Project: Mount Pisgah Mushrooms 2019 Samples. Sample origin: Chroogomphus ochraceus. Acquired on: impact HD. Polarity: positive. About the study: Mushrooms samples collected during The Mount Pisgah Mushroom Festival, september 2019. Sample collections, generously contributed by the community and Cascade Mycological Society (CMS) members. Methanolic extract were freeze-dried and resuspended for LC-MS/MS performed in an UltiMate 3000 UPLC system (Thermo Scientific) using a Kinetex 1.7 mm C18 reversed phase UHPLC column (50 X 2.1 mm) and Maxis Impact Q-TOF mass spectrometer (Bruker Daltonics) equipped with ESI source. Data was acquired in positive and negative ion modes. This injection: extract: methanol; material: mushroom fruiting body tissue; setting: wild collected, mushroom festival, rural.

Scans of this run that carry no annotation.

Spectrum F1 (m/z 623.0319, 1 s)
Mz=623.0316, h=100; Mz=540.0037, h=83; Mz=477.9837, h=32;
Mz=558.0165, h=28; Mz=393.9621, h=17; Mz=475.9894, h=15;
Mz=455.9817, h=15; Mz=415.9662, h=12; Mz=541.0064, h=11;
Mz=413.9688, h=10; Mz=331.9446, h=8; Mz=289.9317, h=5;
Mz=351.9487, h=5; Mz=457.9776, h=4

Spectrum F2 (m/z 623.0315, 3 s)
Mz=623.0316, h=100; Mz=540.0038, h=97; Mz=477.9872, h=34;
Mz=558.0129, h=32; Mz=475.9887, h=22; Mz=393.9628, h=18;
Mz=455.9830, h=16; Mz=413.9690, h=13; Mz=331.9427, h=12;
Mz=415.9647, h=10; Mz=541.0067, h=10; Mz=353.9447, h=6;
Mz=478.9819, h=5; Mz=289.9312, h=5; Mz=351.9485, h=5;
Mz=395.9586, h=4; Mz=457.9778, h=4

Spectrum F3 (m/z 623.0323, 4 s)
Mz=623.0321, h=100; Mz=540.0037, h=81; Mz=477.9837, h=30;
Mz=558.0138, h=24; Mz=393.9627, h=16; Mz=475.9894, h=15;
Mz=455.9822, h=14; Mz=415.9672, h=12; Mz=413.9693, h=10;
Mz=541.0069, h=7; Mz=331.9429, h=7; Mz=351.9490, h=5;
Mz=289.9308, h=5

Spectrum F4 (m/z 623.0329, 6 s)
Mz=623.0316, h=100; Mz=540.0040, h=95; Mz=477.9857, h=38;
Mz=558.0143, h=30; Mz=475.9891, h=21; Mz=393.9616, h=18;
Mz=455.9818, h=18; Mz=413.9700, h=12; Mz=415.9638, h=11;
Mz=331.9445, h=9; Mz=541.0078, h=8; Mz=351.9492, h=5;
Mz=457.9791, h=5; Mz=289.9315, h=5; Mz=353.9472, h=4

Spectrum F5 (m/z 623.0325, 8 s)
Mz=623.0316, h=100; Mz=540.0038, h=80; Mz=477.9848, h=31;
Mz=558.0150, h=28; Mz=475.9892, h=21; Mz=393.9634, h=16;
Mz=455.9816, h=14; Mz=413.9711, h=11; Mz=415.9666, h=10;
Mz=331.9426, h=10; Mz=541.0076, h=9; Mz=351.9513, h=8;
Mz=289.9300, h=6; Mz=457.9799, h=5; Mz=287.9350, h=4;
Mz=559.0228, h=4

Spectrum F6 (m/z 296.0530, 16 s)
Mz=104.0778, h=100; Mz=236.9760, h=33; Mz=86.0649, h=26;
Mz=161.9710, h=25; Mz=296.0509, h=14; Mz=117.9772, h=6;
Mz=163.9712, h=4; Mz=105.0819, h=3; Mz=114.8653, h=2;
Mz=71.0387, h=2; Mz=162.9754, h=2; Mz=87.0678, h=2;
Mz=130.0215, h=1; Mz=213.0605, h=1

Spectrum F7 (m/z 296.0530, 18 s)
Mz=104.0776, h=100; Mz=161.9719, h=60; Mz=86.0649, h=27;
Mz=236.9766, h=25; Mz=117.9772, h=17; Mz=162.9748, h=7;
Mz=163.9709, h=6; Mz=166.0509, h=6; Mz=296.0520, h=5;
Mz=71.0406, h=4; Mz=105.0822, h=4; Mz=72.9957, h=3;
Mz=118.0595, h=3; Mz=148.0351, h=2; Mz=72.0440, h=2;
Mz=98.8566, h=2; Mz=119.9724, h=2; Mz=96.9943, h=2;
Mz=112.8673, h=2; Mz=130.0211, h=2; Mz=167.0478, h=1

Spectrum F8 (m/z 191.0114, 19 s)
Mz=84.0490, h=100; Mz=84.0123, h=39; Mz=144.1144, h=30;
Mz=128.0447, h=20; Mz=174.0537, h=11; Mz=85.0536, h=10;
Mz=70.0314, h=6; Mz=118.0577, h=6; Mz=130.0591, h=6;
Mz=126.0656, h=5; Mz=130.0254, h=5; Mz=85.0313, h=4;
Mz=72.0483, h=4; Mz=100.0094, h=4; Mz=145.1190, h=4;
Mz=100.9890, h=4; Mz=127.0671, h=4

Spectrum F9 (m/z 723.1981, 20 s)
Mz=381.0711, h=100; Mz=382.0744, h=16; Mz=383.0711, h=10;
Mz=248.8814, h=1; Mz=384.0747, h=1

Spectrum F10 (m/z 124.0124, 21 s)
Mz=80.0169, h=100; Mz=124.0123, h=45; Mz=78.0010, h=45;
Mz=96.0140, h=32; Mz=81.0212, h=8; Mz=79.0088, h=7;
Mz=105.9996, h=5; Mz=97.0177, h=4; Mz=105.0156, h=4;
Mz=77.0056, h=1; Mz=95.0252, h=1; Mz=121.0126, h=1

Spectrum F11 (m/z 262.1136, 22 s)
Mz=84.9966, h=100; Mz=262.1129, h=28; Mz=144.0775, h=21;
Mz=100.9937, h=16; Mz=215.1223, h=10; Mz=103.0096, h=10;
Mz=203.0362, h=8; Mz=158.0576, h=5; Mz=86.0650, h=5;
Mz=130.0230, h=4; Mz=185.0236, h=4; Mz=129.0516, h=4;
Mz=84.0487, h=3; Mz=84.0121, h=3; Mz=86.0002, h=3;
Mz=72.9947, h=3; Mz=132.0746, h=2; Mz=140.0447, h=2;
Mz=110.0069, h=2; Mz=187.0321, h=2; Mz=145.0787, h=2;
Mz=136.0482, h=1

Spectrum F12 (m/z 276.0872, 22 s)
Mz=200.0656, h=100; Mz=140.9866, h=46; Mz=201.0711, h=13;
Mz=185.0413, h=12; Mz=141.9927, h=6; Mz=244.0584, h=5;
Mz=156.9837, h=5; Mz=202.0648, h=4; Mz=166.9684, h=4;
Mz=143.0016, h=4; Mz=128.9849, h=3; Mz=97.0092, h=2;
Mz=124.9901, h=2; Mz=123.0283, h=2; Mz=168.0909, h=2;
Mz=184.9801, h=2; Mz=83.9585, h=2; Mz=168.0360, h=2;
Mz=142.9848, h=2; Mz=109.0113, h=2; Mz=113.0790, h=1;
Mz=186.0430, h=1

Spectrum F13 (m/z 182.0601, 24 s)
Mz=91.0232, h=100; Mz=119.0218, h=63; Mz=136.0500, h=60;
Mz=123.0174, h=51; Mz=95.0189, h=45; Mz=107.0201, h=17;
Mz=105.0154, h=10; Mz=77.0056, h=8; Mz=147.0186, h=8;
Mz=118.0370, h=7; Mz=92.0267, h=6; Mz=109.0361, h=6;
Mz=137.0539, h=5; Mz=124.0208, h=4; Mz=120.0255, h=4;
Mz=103.0255, h=2; Mz=165.0323, h=2; Mz=117.0290, h=2;
Mz=94.0112, h=2; Mz=65.0024, h=2; Mz=78.0099, h=1;
Mz=108.0224, h=1

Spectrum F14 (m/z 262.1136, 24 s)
Mz=84.9964, h=100; Mz=86.0647, h=76; Mz=132.0762, h=47;
Mz=262.1140, h=27; Mz=144.0775, h=20; Mz=100.9939, h=15;
Mz=200.1091, h=15; Mz=182.0961, h=14; Mz=103.0098, h=14;
Mz=215.1203, h=11; Mz=203.0369, h=7; Mz=84.0490, h=7;
Mz=130.0231, h=6; Mz=140.0821, h=5; Mz=84.0126, h=4;
Mz=140.0452, h=4; Mz=85.9996, h=4; Mz=128.0797, h=4;
Mz=72.9947, h=4; Mz=185.0215, h=3; Mz=164.0838, h=3;
Mz=130.0575, h=3

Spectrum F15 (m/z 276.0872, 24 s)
Mz=200.0658, h=100; Mz=140.9867, h=49; Mz=201.0703, h=17;
Mz=185.0414, h=15; Mz=156.9575, h=7; Mz=86.0290, h=7;
Mz=141.9925, h=7; Mz=86.0651, h=7; Mz=174.9686, h=6;
Mz=132.0757, h=6; Mz=128.9851, h=5; Mz=244.0579, h=5;
Mz=230.1223, h=5; Mz=202.0632, h=4; Mz=166.9692, h=4;
Mz=110.9469, h=4; Mz=142.9826, h=4; Mz=156.9832, h=3;
Mz=143.0036, h=3; Mz=109.0343, h=3; Mz=124.9902, h=3;
Mz=184.9814, h=3

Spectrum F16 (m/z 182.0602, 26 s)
Mz=91.0230, h=100; Mz=136.0498, h=58; Mz=119.0217, h=42;
Mz=95.0186, h=40; Mz=123.0173, h=38; Mz=107.0197, h=19;
Mz=147.0199, h=10; Mz=105.0149, h=9; Mz=92.0258, h=7;
Mz=137.0529, h=6; Mz=118.0369, h=4; Mz=124.0201, h=4;
Mz=99.0142, h=4; Mz=120.0272, h=4; Mz=77.0063, h=3;
Mz=110.9474, h=3; Mz=100.9947, h=3; Mz=135.0379, h=3;
Mz=103.0243, h=3; Mz=81.0017, h=3; Mz=165.0345, h=3;
Mz=108.0246, h=2

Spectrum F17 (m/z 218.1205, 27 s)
Mz=84.9964, h=100; Mz=144.0778, h=18; Mz=84.0489, h=13;
Mz=172.0729, h=5; Mz=114.0612, h=4; Mz=132.0774, h=4;
Mz=85.9990, h=4; Mz=126.0650, h=4; Mz=100.0479, h=3;
Mz=86.0649, h=3; Mz=159.0401, h=3; Mz=218.1204, h=3;
Mz=130.0375, h=3; Mz=98.0289, h=3; Mz=99.0117, h=3;
Mz=84.9271, h=2; Mz=129.0527, h=2; Mz=158.0551, h=2;
Mz=110.9477, h=2; Mz=98.9458, h=2; Mz=140.0459, h=2;
Mz=86.0285, h=2

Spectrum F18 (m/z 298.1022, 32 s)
Mz=166.0499, h=100; Mz=152.0329, h=51; Mz=149.0218, h=16;
Mz=167.0350, h=8; Mz=135.0046, h=7; Mz=120.0536, h=6;
Mz=153.0173, h=3; Mz=153.0353, h=3; Mz=110.0058, h=2;
Mz=121.0574, h=2; Mz=194.0619, h=2; Mz=150.0230, h=2;
Mz=99.0137, h=1; Mz=172.9895, h=1; Mz=70.0315, h=1;
Mz=113.9966, h=1; Mz=163.0225, h=1

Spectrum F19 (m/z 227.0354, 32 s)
Mz=120.0542, h=100; Mz=182.0252, h=51; Mz=84.9963, h=21;
Mz=166.0638, h=21; Mz=210.0567, h=19; Mz=164.0475, h=18;
Mz=136.0497, h=17; Mz=121.0565, h=14; Mz=154.9782, h=14;
Mz=99.0138, h=13; Mz=103.0252, h=13; Mz=136.0134, h=12;
Mz=124.9986, h=10; Mz=98.9461, h=9; Mz=181.0244, h=9;
Mz=139.0116, h=9; Mz=135.0104, h=6; Mz=107.0585, h=6;
Mz=128.9904, h=6; Mz=147.0090, h=6; Mz=110.0309, h=6;
Mz=127.0045, h=6

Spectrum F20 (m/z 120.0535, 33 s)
Mz=103.0250, h=100; Mz=77.0059, h=52; Mz=91.0238, h=38;
Mz=105.0160, h=29; Mz=95.0195, h=19; Mz=104.0285, h=18;
Mz=118.0383, h=15; Mz=106.0203, h=12; Mz=78.0097, h=10;
Mz=120.0553, h=9; Mz=102.0178, h=6; Mz=92.0267, h=4;
Mz=80.0166, h=3

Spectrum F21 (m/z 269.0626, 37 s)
Mz=164.0117, h=100; Mz=178.0283, h=69; Mz=136.0364, h=68;
Mz=206.0259, h=57; Mz=98.9467, h=19; Mz=134.0315, h=17;
Mz=150.0315, h=17; Mz=108.0155, h=16; Mz=140.0077, h=15;
Mz=130.9762, h=14; Mz=208.0430, h=13; Mz=152.0467, h=13;
Mz=124.9958, h=13; Mz=162.0318, h=12; Mz=234.0243, h=12;
Mz=165.0141, h=11; Mz=160.9920, h=9; Mz=122.0351, h=8;
Mz=166.0261, h=7; Mz=180.0442, h=7; Mz=106.0347, h=7;
Mz=137.0357, h=7

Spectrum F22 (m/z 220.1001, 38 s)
Mz=124.0489, h=100; Mz=97.9935, h=56; Mz=90.0240, h=49;
Mz=142.0612, h=40; Mz=95.0191, h=34; Mz=202.0884, h=21;
Mz=69.9941, h=21; Mz=184.0754, h=19; Mz=113.0311, h=13;
Mz=116.0060, h=13; Mz=85.0318, h=11; Mz=96.0505, h=11;
Mz=125.0514, h=7; Mz=103.0450, h=6; Mz=72.9955, h=6;
Mz=81.0375, h=6; Mz=220.0996, h=6; Mz=67.0193, h=6;
Mz=166.0641, h=5; Mz=160.0719, h=5; Mz=98.9467, h=4;
Mz=112.0477, h=4

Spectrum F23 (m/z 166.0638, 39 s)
Mz=120.0533, h=100; Mz=103.0249, h=57; Mz=77.0053, h=10;
Mz=91.0231, h=9; Mz=84.9295, h=8; Mz=93.0389, h=7;
Mz=121.0570, h=6; Mz=104.0294, h=6; Mz=79.0214, h=4;
Mz=95.0178, h=4; Mz=118.0411, h=4; Mz=119.0444, h=3;
Mz=123.0168, h=3; Mz=102.0180, h=3; Mz=107.0199, h=2;
Mz=81.0014, h=2; Mz=137.0142, h=2

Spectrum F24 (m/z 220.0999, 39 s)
Mz=124.0491, h=100; Mz=97.9938, h=67; Mz=90.0236, h=46;
Mz=95.0187, h=36; Mz=142.0614, h=34; Mz=184.0762, h=29;
Mz=202.0877, h=29; Mz=69.9954, h=21; Mz=85.0325, h=15;
Mz=152.9937, h=15; Mz=113.0306, h=14; Mz=72.0105, h=12;
Mz=96.0511, h=10; Mz=98.9457, h=9; Mz=160.0742, h=8;
Mz=67.0193, h=7; Mz=103.0460, h=7; Mz=112.0483, h=6;
Mz=166.0633, h=6; Mz=69.0370, h=5; Mz=125.0511, h=4;
Mz=83.0178, h=4

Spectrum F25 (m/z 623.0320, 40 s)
Mz=623.0310, h=100; Mz=540.0035, h=81; Mz=477.9849, h=30;
Mz=558.0164, h=22; Mz=475.9878, h=18; Mz=393.9625, h=17;
Mz=455.9818, h=15; Mz=415.9654, h=13; Mz=413.9719, h=11;
Mz=541.0058, h=9; Mz=331.9424, h=7; Mz=353.9466, h=6;
Mz=351.9519, h=6; Mz=457.9813, h=5; Mz=289.9302, h=4;
Mz=329.9483, h=4; Mz=290.9139, h=4; Mz=333.9402, h=4;
Mz=395.9600, h=4

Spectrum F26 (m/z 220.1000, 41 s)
Mz=124.0493, h=100; Mz=97.9937, h=75; Mz=90.0234, h=54;
Mz=142.0611, h=47; Mz=95.0183, h=37; Mz=202.0868, h=30;
Mz=184.0763, h=29; Mz=152.9943, h=25; Mz=113.0321, h=18;
Mz=96.0503, h=17; Mz=69.9941, h=16; Mz=85.0327, h=13;
Mz=81.0016, h=11; Mz=124.9965, h=9; Mz=116.0079, h=8;
Mz=72.0102, h=7; Mz=125.0529, h=7; Mz=166.0628, h=6;
Mz=104.0773, h=6; Mz=83.0162, h=6; Mz=103.0453, h=6;
Mz=86.0649, h=5

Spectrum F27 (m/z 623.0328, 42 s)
Mz=623.0318, h=100; Mz=540.0039, h=76; Mz=477.9855, h=30;
Mz=558.0145, h=22; Mz=393.9625, h=17; Mz=475.9890, h=17;
Mz=455.9812, h=13; Mz=415.9652, h=12; Mz=541.0059, h=10;
Mz=413.9702, h=9; Mz=331.9416, h=8; Mz=351.9508, h=6;
Mz=457.9800, h=4

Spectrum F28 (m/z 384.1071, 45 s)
Mz=252.0569, h=100; Mz=162.0547, h=24; Mz=136.0359, h=20;
Mz=188.0358, h=16; Mz=192.0318, h=16; Mz=234.0445, h=16;
Mz=206.0485, h=12; Mz=253.0593, h=11; Mz=148.0380, h=3;
Mz=384.1079, h=3; Mz=189.0385, h=2; Mz=193.0334, h=2;
Mz=235.0423, h=2; Mz=137.0401, h=2; Mz=163.0611, h=2;
Mz=183.0798, h=2; Mz=254.0612, h=1; Mz=209.0154, h=1;
Mz=216.0306, h=1; Mz=207.0524, h=1

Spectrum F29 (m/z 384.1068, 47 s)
Mz=252.0568, h=100; Mz=162.0540, h=24; Mz=136.0363, h=15;
Mz=206.0483, h=11; Mz=188.0358, h=11; Mz=234.0447, h=11;
Mz=192.0329, h=10; Mz=253.0595, h=8; Mz=163.0561, h=3;
Mz=384.1071, h=3; Mz=254.0597, h=3; Mz=235.0491, h=3;
Mz=189.0358, h=2; Mz=148.0394, h=2; Mz=183.0772, h=2;
Mz=185.0860, h=1; Mz=209.0135, h=1; Mz=207.0514, h=1;
Mz=276.0658, h=1; Mz=191.0113, h=1; Mz=236.0550, h=1;
Mz=197.0238, h=1

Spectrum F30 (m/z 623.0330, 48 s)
Mz=623.0316, h=100; Mz=540.0032, h=81; Mz=477.9852, h=27;
Mz=558.0131, h=25; Mz=455.9822, h=16; Mz=475.9893, h=16;
Mz=393.9626, h=15; Mz=413.9691, h=11; Mz=541.0092, h=9;
Mz=415.9654, h=9; Mz=351.9484, h=9; Mz=331.9424, h=8;
Mz=289.9288, h=5; Mz=457.9795, h=4
